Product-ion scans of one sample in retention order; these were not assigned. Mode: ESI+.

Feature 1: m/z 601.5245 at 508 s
95.088; 6 / 109.106; 4 / 111.081; 4 / 133.101; 3 / 149.023; 14 / 165.128; 3 / 245.224; 9 / 256.267; 49 / 280.265; 6 / 303.252; 4 / 305.248; 100 / 321.234; 7 / 322.275; 77 / 548.491; 11 / 558.427; 17 / 558.455; 9

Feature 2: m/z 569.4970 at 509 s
290.248; 25 / 302.248; 100 / 534.395; 2 / 551.402; 4

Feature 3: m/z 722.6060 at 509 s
133.094; 4 / 161.096; 4 / 179.148; 5 / 263.229; 8 / 264.242; 4 / 280.265; 22 / 302.243; 9 / 389.331; 4 / 407.297; 16 / 425.301; 44 / 425.336; 4 / 425.365; 11 / 442.329; 4 / 442.384; 5 / 443.271; 12 / 443.313; 24 / 443.349; 100 / 669.477; 13 / 669.558; 6 / 687.447; 5 / 687.546; 8 / 705.514; 15

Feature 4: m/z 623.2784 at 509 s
151.116; 3 / 263.242; 3 / 280.267; 6 / 292.225; 2 / 309.283; 3 / 343.370; 3 / 344.260; 3 / 475.220; 3 / 476.218; 2 / 517.266; 3 / 535.264; 5 / 535.277; 5 / 545.252; 27 / 564.265; 5 / 573.234; 4 / 573.258; 3 / 577.280; 5 / 591.259; 7 / 605.281; 13 / 605.315; 5 / 605.433; 4 / 623.285; 100

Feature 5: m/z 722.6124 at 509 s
133.100; 7 / 157.103; 5 / 159.113; 12 / 163.150; 5 / 165.164; 5 / 215.146; 6 / 245.231; 12 / 263.238; 13 / 280.262; 14 / 339.195; 7 / 380.320; 6 / 407.354; 6 / 425.251; 7 / 425.300; 27 / 425.342; 17 / 442.327; 19 / 443.285; 8 / 443.320; 27 / 443.351; 100 / 669.472; 14 / 687.514; 21 / 705.475; 19

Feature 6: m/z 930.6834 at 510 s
149.133; 4 / 224.055; 3 / 240.088; 5 / 280.267; 11 / 335.299; 6 / 336.185; 100 / 370.156; 9 / 371.158; 20 / 372.160; 59 / 409.277; 14 / 409.347; 5 / 427.334; 3 / 427.357; 9 / 485.279; 7 / 650.416; 6 / 650.447; 4 / 651.420; 9 / 651.430; 12 / 651.458; 8 / 724.598; 23 / 817.562; 6 / 859.607; 4

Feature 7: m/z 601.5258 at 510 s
81.070; 4 / 109.101; 7 / 133.099; 11 / 149.138; 3 / 157.100; 5 / 161.132; 3 / 173.125; 3 / 263.227; 22 / 302.241; 6 / 305.248; 100 / 322.263; 18 / 322.277; 86 / 583.410; 3 / 583.483; 5

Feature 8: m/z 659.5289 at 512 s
81.020; 14 / 178.118; 8 / 192.137; 18 / 193.144; 79 / 220.134; 7 / 222.145; 84 / 238.139; 15 / 302.239; 16 / 303.244; 7 / 332.165; 13 / 333.174; 8 / 334.181; 100 / 334.272; 14 / 380.189; 63 / 380.276; 56 / 380.300; 13 / 391.302; 7 / 606.437; 8 / 623.369; 15 / 624.481; 16 / 641.417; 7 / 641.451; 9

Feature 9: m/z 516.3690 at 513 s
107.085; 11 / 163.037; 13 / 177.163; 21 / 201.160; 37 / 213.158; 19 / 215.177; 30 / 233.188; 12 / 347.233; 19 / 351.253; 10 / 375.303; 63 / 393.308; 64 / 393.329; 15 / 403.300; 21 / 435.316; 24 / 453.313; 17 / 453.332; 58 / 453.349; 11 / 481.320; 40 / 481.392; 17 / 499.331; 46 / 499.366; 9 / 516.368; 100

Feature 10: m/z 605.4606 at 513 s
81.073; 11 / 109.104; 9 / 111.111; 12 / 121.073; 17 / 177.129; 12 / 207.105; 19 / 261.262; 14 / 264.170; 25 / 327.283; 16 / 351.369; 17 / 359.352; 30 / 379.294; 13 / 383.366; 30 / 401.370; 13 / 401.391; 9 / 419.392; 100 / 437.386; 9 / 437.410; 55 / 455.389; 14 / 455.414; 14 / 473.425; 82 / 476.239; 24

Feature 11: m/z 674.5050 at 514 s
109.101; 3 / 133.104; 4 / 181.077; 12 / 187.153; 4 / 241.144; 6 / 253.197; 6 / 349.283; 7 / 357.257; 5 / 358.309; 27 / 375.328; 7 / 395.162; 6 / 395.185; 100 / 396.183; 6 / 401.352; 14 / 603.381; 7 / 621.476; 7 / 639.450; 7 / 639.591; 34 / 656.500; 12 / 656.566; 5 / 657.348; 5 / 657.480; 2

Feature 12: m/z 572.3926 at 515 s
89.063; 2 / 127.109; 3 / 141.164; 3 / 210.150; 100 / 223.205; 9 / 251.202; 8 / 251.214; 3 / 269.212; 23 / 483.422; 5 / 554.420; 25 / 554.503; 6 / 555.365; 3

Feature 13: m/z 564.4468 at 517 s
95.086; 3 / 109.102; 2 / 335.337; 2 / 363.325; 8 / 381.331; 8 / 437.362; 25 / 455.369; 16 / 511.395; 11 / 529.404; 100

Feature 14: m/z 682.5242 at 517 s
100.112; 6 / 105.073; 3 / 351.267; 7 / 353.264; 4 / 364.354; 5 / 365.362; 11 / 381.371; 3 / 381.385; 13 / 382.388; 26 / 403.279; 3 / 489.372; 13 / 611.464; 8 / 629.459; 18 / 629.485; 12 / 629.527; 4 / 645.629; 4 / 646.627; 100 / 646.681; 4 / 647.430; 5 / 647.503; 10 / 664.623; 4 / 664.638; 18

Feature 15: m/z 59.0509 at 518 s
41.040; 11 / 42.013; 8 / 42.891; 2 / 43.021; 100 / 44.027; 4 / 59.048; 8

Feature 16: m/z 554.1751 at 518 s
73.048; 14 / 207.033; 22 / 223.064; 42 / 265.018; 3 / 266.999; 46 / 281.051; 40 / 297.082; 5 / 326.964; 2 / 341.018; 7 / 355.070; 100 / 371.101; 75

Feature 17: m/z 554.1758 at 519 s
73.048; 13 / 147.064; 3 / 207.033; 27 / 223.063; 40 / 250.967; 2 / 265.020; 5 / 265.037; 2 / 267.001; 40 / 281.050; 44 / 297.076; 6 / 341.019; 7 / 355.070; 100 / 369.924; 3 / 371.100; 72 / 425.262; 2 / 429.110; 2 / 445.117; 4 / 537.424; 3

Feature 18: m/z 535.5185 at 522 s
81.072; 3 / 83.086; 3 / 95.086; 3 / 109.102; 4 / 149.022; 2 / 245.230; 11 / 256.263; 100 / 263.239; 17 / 278.247; 7 / 279.233; 2 / 279.250; 17 / 280.166; 3 / 280.261; 45

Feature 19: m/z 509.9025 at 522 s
107.047; 24 / 123.116; 4 / 133.068; 4 / 145.064; 4 / 147.093; 2 / 163.075; 7 / 181.084; 7 / 201.092; 2 / 228.235; 3 / 256.263; 100 / 277.128; 12

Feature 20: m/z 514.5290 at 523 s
256.261; 33 / 257.263; 64 / 258.268; 100 / 259.270; 40

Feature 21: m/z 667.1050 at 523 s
102.090; 4 / 172.021; 3 / 228.089; 8 / 256.265; 100 / 257.264; 20 / 257.279; 4 / 258.274; 52 / 259.266; 13 / 410.321; 5 / 411.326; 11 / 411.353; 15 / 411.835; 12 / 411.851; 24 / 412.348; 26 / 420.851; 5 / 420.868; 5 / 539.472; 41 / 539.499; 12 / 539.971; 9 / 567.426; 62 / 568.427; 12 / 585.425; 3

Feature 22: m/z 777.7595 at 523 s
256.267; 61 / 394.875; 54 / 395.375; 23 / 403.879; 11 / 404.374; 2 / 522.500; 100 / 522.549; 2 / 523.005; 57

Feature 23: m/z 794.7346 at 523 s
256.262; 55 / 257.265; 4 / 278.243; 20 / 312.182; 6 / 385.237; 4 / 410.838; 3 / 411.355; 8 / 411.851; 36 / 412.313; 4 / 412.358; 10 / 420.855; 9 / 521.343; 2 / 536.294; 2 / 538.479; 7 / 538.967; 6 / 539.475; 100 / 539.980; 39 / 567.435; 48 / 568.413; 2 / 568.435; 3 / 667.096; 2 / 776.641; 2

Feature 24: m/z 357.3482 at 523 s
60.046; 20 / 102.092; 100 / 102.132; 7 / 230.243; 6 / 256.266; 44 / 257.266; 45 / 289.112; 2

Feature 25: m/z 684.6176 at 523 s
85.104; 5 / 109.102; 5 / 256.268; 36 / 257.183; 32 / 257.259; 5 / 259.197; 7 / 271.215; 6 / 299.243; 6 / 327.276; 8 / 375.303; 16 / 393.326; 9 / 393.356; 16 / 411.337; 14 / 411.361; 71 / 428.292; 9 / 429.333; 12 / 429.375; 100 / 560.445; 8 / 564.437; 16 / 631.531; 23 / 648.652; 9 / 649.494; 17

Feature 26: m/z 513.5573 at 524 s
256.262; 36 / 257.264; 100 / 258.267; 47

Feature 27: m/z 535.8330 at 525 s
97.100; 6 / 104.105; 3 / 147.063; 7 / 221.084; 14 / 254.247; 19 / 256.265; 100 / 257.271; 15 / 280.259; 13 / 281.047; 79 / 281.073; 5 / 282.276; 74 / 503.101; 14

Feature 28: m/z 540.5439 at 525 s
84.089; 3 / 111.115; 4 / 114.091; 3 / 123.116; 3 / 128.112; 3 / 136.124; 4 / 150.136; 3 / 247.246; 3 / 248.250; 7 / 249.257; 6 / 256.265; 25 / 257.266; 76 / 258.271; 100 / 259.274; 33 / 265.247; 3 / 266.256; 7 / 267.258; 7 / 268.265; 3 / 282.281; 14 / 283.280; 45 / 284.287; 46 / 285.289; 22

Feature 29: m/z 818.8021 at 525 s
247.240; 5 / 256.265; 39 / 265.252; 11 / 282.280; 100 / 461.250; 3 / 537.529; 14 / 537.555; 2 / 547.265; 8 / 547.290; 5 / 563.545; 18 / 607.286; 3 / 607.317; 3

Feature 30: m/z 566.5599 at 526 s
69.072; 3 / 83.087; 5 / 84.090; 3 / 95.087; 4 / 97.102; 6 / 98.105; 4 / 109.102; 3 / 111.117; 4 / 121.102; 3 / 135.117; 3 / 136.121; 4 / 247.245; 6 / 248.247; 10 / 249.250; 10 / 265.253; 7 / 266.258; 15 / 267.260; 14 / 268.264; 4 / 282.280; 12 / 283.283; 67 / 284.285; 100 / 285.290; 40

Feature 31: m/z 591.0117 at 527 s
99.080; 2 / 282.278; 29 / 304.257; 100 / 304.274; 37 / 309.237; 22 / 309.743; 31 / 336.199; 9 / 338.204; 9 / 450.897; 37

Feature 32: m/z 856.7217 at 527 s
95.087; 3 / 293.767; 4 / 294.264; 7 / 314.273; 3 / 359.365; 5 / 359.373; 5 / 377.372; 12 / 395.389; 100 / 413.398; 36 / 433.908; 7 / 434.394; 25 / 434.897; 10 / 443.388; 3 / 443.902; 3 / 574.541; 10 / 575.029; 33 / 575.421; 5 / 575.454; 10 / 575.538; 42 / 576.032; 12

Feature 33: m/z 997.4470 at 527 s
293.763; 4 / 302.266; 30 / 395.395; 20 / 433.878; 10 / 433.901; 26 / 434.403; 43 / 434.898; 74 / 443.406; 36 / 574.547; 35 / 575.032; 100 / 575.506; 53 / 575.535; 68 / 576.038; 41

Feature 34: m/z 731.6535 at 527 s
95.051; 5 / 282.283; 28 / 309.234; 15 / 339.193; 62 / 340.394; 100 / 450.362; 18 / 450.384; 30 / 591.516; 7 / 619.494; 48 / 697.448; 22

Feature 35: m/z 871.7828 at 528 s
178.126; 2 / 247.246; 12 / 265.256; 11 / 282.269; 29 / 282.284; 40 / 308.742; 18 / 309.239; 69 / 309.736; 7 / 449.375; 8 / 449.871; 100 / 450.381; 30 / 450.876; 5 / 590.023; 6 / 590.409; 4 / 590.507; 57 / 590.536; 9 / 591.008; 39

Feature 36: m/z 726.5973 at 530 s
107.083; 8 / 125.133; 21 / 133.098; 4 / 191.181; 16 / 193.125; 4 / 265.250; 4 / 282.282; 5 / 285.188; 4 / 365.313; 7 / 365.328; 2 / 383.334; 2 / 385.329; 10 / 409.277; 8 / 409.310; 21 / 409.369; 3 / 427.324; 26 / 427.349; 8 / 427.374; 34 / 427.397; 10 / 428.316; 8 / 445.337; 100 / 708.534; 7

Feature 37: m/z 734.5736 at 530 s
265.251; 9 / 282.276; 15 / 372.322; 17 / 384.327; 37 / 399.346; 15 / 400.320; 14 / 401.347; 18 / 407.296; 16 / 409.295; 5 / 409.310; 12 / 417.342; 14 / 435.312; 7 / 453.296; 16 / 663.559; 13 / 663.589; 35 / 681.558; 15 / 681.589; 100 / 699.434; 6 / 699.599; 29 / 699.627; 24 / 717.580; 20 / 717.618; 89

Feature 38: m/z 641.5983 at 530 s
276.228; 14 / 276.250; 2 / 318.279; 31 / 360.321; 100 / 588.500; 10

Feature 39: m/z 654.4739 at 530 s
107.052; 20 / 133.066; 62 / 135.119; 7 / 145.066; 31 / 147.081; 38 / 159.082; 10 / 163.075; 24 / 173.074; 14 / 173.084; 10 / 181.086; 25 / 189.090; 11 / 221.120; 8 / 225.110; 12 / 247.244; 20 / 251.106; 8 / 265.253; 19 / 282.277; 100 / 283.281; 11 / 372.172; 11 / 373.193; 54 / 580.253; 16 / 622.287; 10

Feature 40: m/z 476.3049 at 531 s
69.074; 3 / 89.059; 15 / 116.967; 9 / 195.034; 100 / 340.294; 4 / 381.320; 8

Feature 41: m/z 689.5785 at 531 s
81.020; 13 / 93.070; 6 / 94.022; 5 / 94.028; 2 / 129.098; 8 / 150.088; 3 / 164.101; 2 / 178.126; 9 / 206.151; 5 / 220.172; 19 / 221.176; 97 / 222.186; 20 / 236.161; 3 / 250.178; 100 / 266.173; 49 / 362.296; 73 / 406.290; 30 / 408.305; 71

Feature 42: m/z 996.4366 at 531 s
293.277; 4 / 372.321; 2 / 382.319; 2 / 417.343; 2 / 433.898; 20 / 574.530; 100 / 574.560; 8 / 575.035; 36 / 670.414; 7 / 696.469; 6 / 715.165; 4 / 715.439; 7 / 734.496; 3 / 961.640; 10 / 961.695; 19 / 962.660; 18 / 979.669; 61 / 979.707; 13 / 979.730; 3

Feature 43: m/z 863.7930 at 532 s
95.088; 7 / 117.067; 5 / 123.119; 4 / 131.081; 2 / 145.107; 9 / 153.089; 4 / 173.126; 8 / 199.202; 3 / 209.174; 6 / 282.276; 9 / 301.250; 56 / 301.748; 9 / 301.763; 4 / 441.348; 9 / 441.858; 6 / 441.887; 100 / 442.388; 25 / 442.399; 17 / 582.522; 55 / 583.007; 8 / 583.032; 37 / 613.583; 3

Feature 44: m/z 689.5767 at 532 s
81.021; 15 / 83.087; 8 / 97.104; 8 / 150.089; 7 / 178.119; 3 / 206.147; 4 / 220.168; 12 / 221.176; 69 / 250.177; 70 / 250.190; 10 / 266.172; 12 / 304.252; 11 / 350.256; 15 / 362.296; 31 / 406.289; 25 / 408.308; 100 / 408.337; 16

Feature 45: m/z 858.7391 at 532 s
83.086; 3 / 97.101; 5 / 109.101; 3 / 111.116; 6 / 125.131; 4 / 137.135; 3 / 139.148; 2 / 265.290; 2 / 305.318; 3 / 349.382; 3 / 361.376; 18 / 379.390; 88 / 397.403; 24 / 415.412; 100 / 416.415; 2 / 577.415; 3 / 577.461; 31 / 577.492; 5

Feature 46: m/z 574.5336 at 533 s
81.073; 5 / 149.125; 6 / 257.138; 13 / 293.264; 100 / 293.763; 24 / 302.270; 12 / 304.254; 26 / 337.292; 9 / 339.282; 3 / 433.895; 83 / 433.919; 3 / 434.393; 40 / 441.367; 4 / 442.902; 25 / 556.473; 12

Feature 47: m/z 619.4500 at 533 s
97.094; 1 / 127.111; 1 / 140.112; 1 / 198.040; 2 / 265.264; 4 / 282.275; 5 / 282.284; 3 / 293.201; 1 / 338.167; 2 / 338.193; 10 / 349.236; 11 / 584.455; 3 / 601.391; 1 / 601.435; 13 / 601.494; 20 / 619.447; 100

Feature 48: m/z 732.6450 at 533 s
184.026; 14 / 282.278; 78 / 283.281; 17 / 304.262; 24 / 338.198; 30 / 339.204; 73 / 340.202; 38 / 341.199; 16 / 433.364; 21 / 450.371; 14 / 450.874; 38 / 451.317; 100 / 451.376; 64 / 451.869; 27 / 591.510; 14 / 592.014; 53 / 592.506; 18 / 619.469; 25 / 620.474; 20 / 620.498; 14 / 697.508; 24 / 715.579; 15

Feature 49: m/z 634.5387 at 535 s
304.262; 26 / 335.290; 4 / 352.295; 4 / 353.130; 2 / 353.142; 7 / 353.266; 100 / 353.306; 2 / 617.436; 8 / 634.532; 3

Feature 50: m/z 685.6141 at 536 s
105.069; 13 / 355.303; 5 / 384.328; 27 / 386.348; 52 / 401.350; 22 / 401.374; 3 / 403.370; 16 / 404.198; 3 / 667.611; 100 / 667.653; 13 / 685.621; 29

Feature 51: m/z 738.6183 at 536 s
109.097; 9 / 135.124; 6 / 149.101; 8 / 215.185; 8 / 251.203; 6 / 265.254; 6 / 282.272; 15 / 282.281; 19 / 304.262; 7 / 403.403; 19 / 420.378; 11 / 421.294; 7 / 421.332; 55 / 421.416; 16 / 439.317; 11 / 439.338; 59 / 439.378; 48 / 439.407; 12 / 457.317; 18 / 457.360; 100 / 721.529; 10 / 738.625; 26

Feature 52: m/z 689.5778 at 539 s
81.019; 24 / 94.027; 4 / 95.086; 4 / 105.069; 6 / 178.118; 8 / 179.143; 5 / 192.137; 7 / 206.154; 15 / 220.171; 7 / 221.174; 97 / 222.181; 5 / 248.166; 5 / 250.177; 100 / 266.176; 44 / 294.173; 20 / 362.308; 45 / 408.301; 36 / 408.312; 7 / 408.344; 14 / 451.377; 5 / 653.556; 9 / 672.322; 9

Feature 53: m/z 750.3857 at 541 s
80.050; 100 / 105.071; 62 / 129.056; 12 / 161.128; 25 / 219.087; 19 / 245.108; 26 / 282.279; 20 / 285.167; 11 / 425.351; 14 / 431.233; 86 / 469.337; 14 / 469.360; 14 / 511.253; 22 / 549.251; 20 / 549.272; 15 / 551.275; 72 / 671.304; 23 / 671.340; 65 / 671.362; 17 / 715.529; 53 / 733.633; 35 / 750.385; 87

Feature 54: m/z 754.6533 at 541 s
81.070; 2 / 109.100; 3 / 282.283; 23 / 345.327; 3 / 381.303; 3 / 381.338; 8 / 437.358; 41 / 437.408; 2 / 455.371; 100 / 473.368; 4 / 719.430; 4 / 736.568; 4

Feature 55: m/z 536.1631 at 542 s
69.073; 7 / 73.049; 7 / 80.053; 44 / 107.048; 17 / 147.065; 40 / 147.075; 8 / 149.096; 5 / 270.278; 20 / 281.037; 31 / 281.056; 100 / 282.291; 7 / 326.966; 63 / 341.023; 38 / 401.225; 33 / 415.033; 34 / 437.340; 60 / 503.086; 74

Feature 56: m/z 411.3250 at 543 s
69.071; 15 / 83.085; 5 / 107.083; 4 / 109.100; 5 / 145.100; 11 / 147.082; 11 / 149.092; 3 / 158.074; 6 / 163.109; 9 / 173.095; 100 / 175.111; 15 / 177.159; 4 / 189.094; 6 / 191.106; 85 / 201.127; 8 / 213.130; 8 / 215.141; 12 / 239.180; 3 / 323.243; 8 / 393.315; 47 / 393.341; 4 / 411.320; 88

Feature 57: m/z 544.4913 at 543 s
67.054; 2 / 71.088; 2 / 80.049; 4 / 83.089; 10 / 99.045; 3 / 109.098; 8 / 135.118; 9 / 163.149; 3 / 169.021; 10 / 171.104; 3 / 264.262; 22 / 282.281; 53 / 313.265; 9 / 473.400; 6 / 508.456; 30 / 509.377; 42 / 526.415; 49 / 526.477; 100 / 526.503; 24

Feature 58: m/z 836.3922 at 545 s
153.090; 4 / 167.106; 2 / 185.120; 2 / 193.124; 5 / 204.963; 3 / 225.146; 3 / 287.205; 2 / 293.015; 6 / 319.229; 3 / 335.220; 5 / 337.239; 2 / 447.119; 5 / 497.316; 5 / 515.339; 4 / 547.365; 2 / 557.200; 4 / 558.207; 3 / 559.204; 60 / 769.324; 37 / 787.337; 76 / 834.396; 4 / 836.394; 100

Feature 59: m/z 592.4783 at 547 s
213.176; 3 / 296.291; 3 / 297.301; 4 / 373.346; 5 / 391.350; 6 / 409.365; 16 / 465.389; 14 / 483.409; 18 / 539.416; 4 / 539.441; 4 / 557.434; 100 / 574.392; 6

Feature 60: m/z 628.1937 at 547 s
73.047; 10 / 147.066; 3 / 207.033; 9 / 223.064; 29 / 265.024; 3 / 266.998; 26 / 281.050; 27 / 285.008; 3 / 297.085; 8 / 339.036; 3 / 341.021; 20 / 355.070; 100 / 371.103; 66 / 429.089; 12 / 445.123; 14 / 593.151; 2 / 611.477; 3

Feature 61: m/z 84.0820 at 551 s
41.043; 24 / 42.038; 100 / 43.057; 20 / 57.936; 2

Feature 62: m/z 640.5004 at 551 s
86.098; 43 / 132.100; 18 / 157.143; 18 / 185.128; 19 / 203.138; 100 / 316.223; 24 / 353.272; 11 / 393.353; 29 / 421.329; 42 / 421.346; 70 / 439.352; 23 / 510.395; 44 / 587.417; 19 / 587.461; 24 / 587.477; 14 / 605.396; 14 / 605.488; 10 / 605.517; 19 / 622.485; 15 / 623.443; 39 / 623.464; 59 / 623.499; 73

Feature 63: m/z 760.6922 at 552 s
355.298; 4 / 384.326; 31 / 401.352; 28 / 665.598; 100 / 666.584; 2 / 683.617; 23 / 701.618; 54 / 760.683; 12

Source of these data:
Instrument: TripleTOF 5600
Method: positive mode, TripleTOF 5600
Run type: pooled QC
Title: Nitrogen deposition soil samples
